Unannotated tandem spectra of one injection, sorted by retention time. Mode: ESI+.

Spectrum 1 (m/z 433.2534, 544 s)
-----
[109.1012, 100]
[123.0801, 87]
[97.0648, 86]
[113.0590, 82]
[123.1172, 69]
[95.0854, 69]
[99.0439, 64]
[415.3344, 48]
[111.0451, 46]
[350.3038, 46]
[137.1329, 46]
[319.1956, 40]
[149.1320, 40]
[99.0799, 39]
-----

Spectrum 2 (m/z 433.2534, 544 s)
-----
[415.3145, 100]
[416.2323, 57]
[373.2051, 23]
[375.2246, 14]
[345.2416, 12]
[387.2784, 12]
[397.1690, 12]
[398.1322, 12]
[414.4899, 11]
[127.1408, 8]
[275.1661, 8]
[351.1945, 8]
[377.1540, 8]
[293.3159, 7]
-----

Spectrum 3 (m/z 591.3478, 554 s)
-----
[573.3882, 100]
[574.4196, 50]
[461.3094, 22]
[533.4531, 20]
[531.4344, 14]
[529.5552, 9]
[491.4850, 8]
[503.4270, 8]
[545.5475, 8]
[556.4977, 8]
[555.5900, 8]
[459.3072, 7]
[517.4612, 7]
[309.1655, 6]
-----

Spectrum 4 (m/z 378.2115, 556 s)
-----
[360.2701, 100]
[99.0404, 72]
[361.2192, 61]
[115.1003, 51]
[112.9964, 50]
[248.1781, 48]
[111.0938, 42]
[359.3528, 40]
[141.0782, 36]
[97.1131, 35]
[157.1046, 35]
[123.0895, 26]
[101.1395, 22]
[318.1769, 19]
-----

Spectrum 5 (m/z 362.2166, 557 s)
-----
[345.2256, 100]
[344.3713, 32]
[99.0509, 15]
[113.1368, 14]
[157.1591, 14]
[115.0682, 11]
[101.0884, 9]
[123.1063, 9]
[111.1514, 8]
[95.1318, 7]
[119.1308, 7]
[320.2806, 6]
[327.2800, 6]
[120.0224, 5]
-----

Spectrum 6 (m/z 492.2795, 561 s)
-----
[474.3920, 100]
[483.2382, 96]
[475.2769, 77]
[473.4341, 69]
[362.3149, 40]
[483.9836, 36]
[432.2785, 32]
[123.1291, 28]
[457.2450, 23]
[113.1550, 21]
[111.0983, 17]
[115.0558, 14]
[157.0237, 14]
[248.1624, 13]
-----

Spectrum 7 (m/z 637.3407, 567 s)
-----
[353.1883, 100]
[581.2827, 99]
[637.3424, 96]
[525.2205, 26]
[165.0314, 14]
[297.1255, 12]
[241.0629, 8]
[229.0991, 3]
[525.1530, 2]
[239.0838, 2]
[393.0867, 2]
-----

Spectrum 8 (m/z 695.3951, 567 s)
-----
[637.3411, 100]
[581.2797, 34]
[353.1875, 17]
[695.3956, 12]
[525.2180, 5]
[123.0421, 4]
[209.0747, 3]
[267.1221, 2]
[466.4670, 2]
[223.0903, 2]
-----

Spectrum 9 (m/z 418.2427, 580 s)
-----
[401.2523, 100]
[402.2549, 29]
[363.1599, 23]
[361.2481, 20]
[359.3234, 16]
[383.3525, 14]
[331.2412, 11]
[373.2896, 11]
[289.2201, 9]
[384.3247, 8]
[275.3011, 8]
[181.0138, 8]
[345.0491, 7]
[375.2120, 7]
-----

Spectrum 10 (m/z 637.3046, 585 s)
-----
[581.2960, 100]
[393.0872, 84]
[525.2037, 30]
[337.0246, 30]
[469.1447, 23]
[413.0814, 12]
[449.1843, 9]
[363.3225, 6]
[315.0858, 4]
-----

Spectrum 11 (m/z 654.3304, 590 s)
-----
[598.2236, 100]
[542.1607, 46]
[541.1576, 15]
[597.2189, 14]
[409.0633, 9]
[330.1006, 9]
[329.0974, 9]
[410.0670, 9]
[637.3050, 4]
[99.0262, 3]
[353.0008, 2]
[485.0940, 2]
[486.0960, 2]
-----

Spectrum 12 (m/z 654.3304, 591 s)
-----
[637.3801, 100]
[598.2693, 56]
[597.3076, 14]
[542.2366, 5]
[541.2123, 2]
-----

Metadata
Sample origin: Homo sapiens
Instrument: LTQ Orbitrap Velos
Material: hepatocarcinoma cell line cells
Time: 72 h
Method: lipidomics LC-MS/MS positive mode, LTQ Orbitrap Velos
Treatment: mock infection (no virus)
Extract: chloroform/methanol lipid phase (MPLEx)
Data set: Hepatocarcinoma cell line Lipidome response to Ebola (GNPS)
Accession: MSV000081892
